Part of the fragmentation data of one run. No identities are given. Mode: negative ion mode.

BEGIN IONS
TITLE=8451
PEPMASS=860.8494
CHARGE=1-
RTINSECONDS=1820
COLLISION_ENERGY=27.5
91.9728 91
91.9791 58
112.9872 85
165.8996 32
190.0074 35
211.8336 33
222.9117 42
233.0953 37
248.9603 100
316.9475 49
END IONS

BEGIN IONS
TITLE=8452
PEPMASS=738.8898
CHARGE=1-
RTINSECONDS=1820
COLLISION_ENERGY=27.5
63.0136 37
91.9730 100
91.9788 90
112.9870 51
300.9130 50
680.5533 57
END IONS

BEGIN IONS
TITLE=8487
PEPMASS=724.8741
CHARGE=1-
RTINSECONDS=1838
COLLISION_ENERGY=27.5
53.9466 21
64.9915 23
91.9761 100
112.9874 76
189.8209 27
228.2787 26
524.4656 28
697.9891 26
END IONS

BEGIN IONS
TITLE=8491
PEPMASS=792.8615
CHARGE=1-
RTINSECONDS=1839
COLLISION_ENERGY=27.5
63.9962 22
91.9749 100
112.9870 66
120.9055 29
123.9833 26
156.1975 29
233.9975 28
248.9612 72
268.2102 29
464.8083 40
END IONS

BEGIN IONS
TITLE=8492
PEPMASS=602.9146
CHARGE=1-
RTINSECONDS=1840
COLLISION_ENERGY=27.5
56.0071 29
91.9764 100
112.9868 51
122.8611 31
131.1556 32
132.0158 32
224.2668 39
404.1047 34
END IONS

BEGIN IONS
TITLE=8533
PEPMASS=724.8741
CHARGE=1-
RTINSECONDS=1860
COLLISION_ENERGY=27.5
87.8658 27
91.9745 100
112.9874 56
124.8986 32
168.9127 28
248.9601 36
375.9070 33
494.9416 35
594.9752 31
679.4528 34
END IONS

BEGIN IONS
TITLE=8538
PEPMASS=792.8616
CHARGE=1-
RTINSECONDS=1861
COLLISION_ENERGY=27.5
91.9733 100
112.9875 61
155.0669 30
248.9615 65
439.9395 36
582.6323 31
602.0364 40
END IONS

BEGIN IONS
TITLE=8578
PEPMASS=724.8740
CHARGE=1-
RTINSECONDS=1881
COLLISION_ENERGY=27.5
82.1155 39
91.9731 100
91.9789 83
112.9869 76
204.1792 43
248.9605 86
249.2402 41
306.3570 45
335.9576 54
707.4413 45
END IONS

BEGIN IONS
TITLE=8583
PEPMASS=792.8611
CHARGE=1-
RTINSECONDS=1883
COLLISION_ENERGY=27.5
91.9760 100
112.9875 39
125.0228 25
160.9667 30
170.9758 30
171.0256 27
187.8713 37
248.9622 41
END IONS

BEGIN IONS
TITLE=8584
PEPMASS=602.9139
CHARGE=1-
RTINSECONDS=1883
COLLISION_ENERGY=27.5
52.0758 22
91.9757 100
112.9873 34
119.8661 25
357.3382 32
524.1007 30
END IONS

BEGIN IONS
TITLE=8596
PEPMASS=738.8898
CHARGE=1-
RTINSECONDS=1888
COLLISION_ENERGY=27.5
91.9731 100
91.9790 98
294.7657 50
354.7393 45
459.2276 53
489.5611 48
493.6969 52
629.1226 54
END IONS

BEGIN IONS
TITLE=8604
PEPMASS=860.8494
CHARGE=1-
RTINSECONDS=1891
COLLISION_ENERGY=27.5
91.9752 100
112.9870 54
180.9742 25
248.9598 45
279.0479 23
316.9480 26
418.9312 22
587.8918 24
743.9714 23
775.3402 27
END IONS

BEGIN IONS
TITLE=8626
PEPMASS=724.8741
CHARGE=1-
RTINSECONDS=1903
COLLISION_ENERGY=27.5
91.9753 100
104.9865 21
112.9870 61
137.1136 24
720.8215 27
720.9546 31
END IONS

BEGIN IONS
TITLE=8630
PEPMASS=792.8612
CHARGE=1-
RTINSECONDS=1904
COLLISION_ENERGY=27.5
91.9754 100
112.9872 61
248.9601 71
554.8349 37
744.5358 31
END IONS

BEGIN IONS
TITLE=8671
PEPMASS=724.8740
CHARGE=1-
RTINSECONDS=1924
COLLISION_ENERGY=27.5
74.0924 23
76.0807 27
91.9737 100
91.9787 35
110.9163 29
112.9872 52
227.2099 38
660.0002 34
672.4322 32
END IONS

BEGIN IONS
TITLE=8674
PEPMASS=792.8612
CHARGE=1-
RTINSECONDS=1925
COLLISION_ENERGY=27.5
70.9451 42
91.9739 100
112.9873 86
116.0696 42
126.1089 50
180.9756 55
181.0101 53
248.9609 70
END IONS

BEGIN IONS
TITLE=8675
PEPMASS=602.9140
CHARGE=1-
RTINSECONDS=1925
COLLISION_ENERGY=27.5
91.9748 100
112.9872 38
157.9944 33
237.1518 30
265.9477 37
294.0014 38
485.0525 33
END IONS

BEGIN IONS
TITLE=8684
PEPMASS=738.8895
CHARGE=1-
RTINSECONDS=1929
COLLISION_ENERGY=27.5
52.9339 52
61.0182 55
91.9729 100
112.9869 88
END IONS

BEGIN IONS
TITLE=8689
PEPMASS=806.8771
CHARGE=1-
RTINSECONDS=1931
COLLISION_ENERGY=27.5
81.9947 23
91.9745 100
160.8325 25
189.9227 34
241.8412 28
427.4909 30
END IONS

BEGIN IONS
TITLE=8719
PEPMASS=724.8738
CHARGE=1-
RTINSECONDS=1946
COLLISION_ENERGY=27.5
91.9728 81
91.9784 100
112.9873 88
125.8459 48
248.9608 62
309.2265 48
324.7267 47
577.3976 50
END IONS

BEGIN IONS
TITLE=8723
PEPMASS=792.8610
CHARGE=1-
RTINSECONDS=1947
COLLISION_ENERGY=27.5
91.9733 100
91.9786 54
112.9869 88
139.9352 42
180.9739 54
248.9608 49
267.2992 45
316.9500 54
419.8593 40
680.5067 41
END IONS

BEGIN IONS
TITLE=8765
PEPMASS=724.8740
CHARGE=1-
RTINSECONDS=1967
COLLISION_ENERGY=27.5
50.9412 20
75.9816 24
91.9755 100
112.9869 42
158.1729 24
225.2739 25
504.3098 29
610.2261 27
END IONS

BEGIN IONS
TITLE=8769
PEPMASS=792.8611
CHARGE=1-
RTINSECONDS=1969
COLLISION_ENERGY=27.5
91.9727 71
91.9777 75
112.8507 52
112.9875 100
132.0939 51
146.8918 50
248.9601 94
457.6970 48
577.3607 47
665.3423 46
END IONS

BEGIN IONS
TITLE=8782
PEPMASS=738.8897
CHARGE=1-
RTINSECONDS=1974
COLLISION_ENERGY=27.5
88.8677 27
91.9766 100
112.9873 41
115.0254 28
464.0091 28
END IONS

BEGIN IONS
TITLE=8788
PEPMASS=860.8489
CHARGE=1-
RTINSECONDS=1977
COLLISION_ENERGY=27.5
91.9727 100
91.9791 65
112.9873 79
182.8300 32
237.9666 32
248.8903 32
248.9620 99
316.9468 37
341.0908 33
664.4301 32
END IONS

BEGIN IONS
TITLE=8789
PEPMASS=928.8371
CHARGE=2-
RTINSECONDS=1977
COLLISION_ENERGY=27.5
177.7716 20
189.4150 20
248.9611 85
295.9150 29
307.4625 24
316.9481 100
384.9347 57
424.9239 27
1386.4329 34
1591.6238 35
END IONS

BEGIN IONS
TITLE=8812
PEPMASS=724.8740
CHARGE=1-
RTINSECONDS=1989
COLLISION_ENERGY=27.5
91.9742 100
112.9875 43
230.9665 35
239.8124 33
248.9620 48
344.1057 27
608.4951 34
649.2468 29
END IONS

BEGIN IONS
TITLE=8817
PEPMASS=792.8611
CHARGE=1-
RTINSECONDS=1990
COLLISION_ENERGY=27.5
59.0538 37
91.9731 100
91.9792 95
97.9213 46
112.1403 44
112.9875 84
END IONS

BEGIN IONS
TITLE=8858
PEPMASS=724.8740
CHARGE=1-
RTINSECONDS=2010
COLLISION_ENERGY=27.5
91.9741 100
140.8262 25
207.0913 25
244.2660 25
248.9619 32
468.1901 30
END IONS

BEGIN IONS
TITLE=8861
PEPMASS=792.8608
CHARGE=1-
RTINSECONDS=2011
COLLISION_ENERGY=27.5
56.9063 39
88.9549 28
91.9746 100
149.1510 32
204.9960 35
248.9626 66
452.0558 38
520.8608 37
583.2216 38
587.3711 36
END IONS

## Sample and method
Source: Mus musculus
Acquired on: Thermo Q Exactive Orbitrap
Medium: high-fat diet
Treatment: dimethyl fumarate
Material: blood plasma
Sample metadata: diet: HFD; chromatography: Reversed phase; Thermo Acclaim C30 (150 x 2.1mm,3um); sample source: Plasma
Project: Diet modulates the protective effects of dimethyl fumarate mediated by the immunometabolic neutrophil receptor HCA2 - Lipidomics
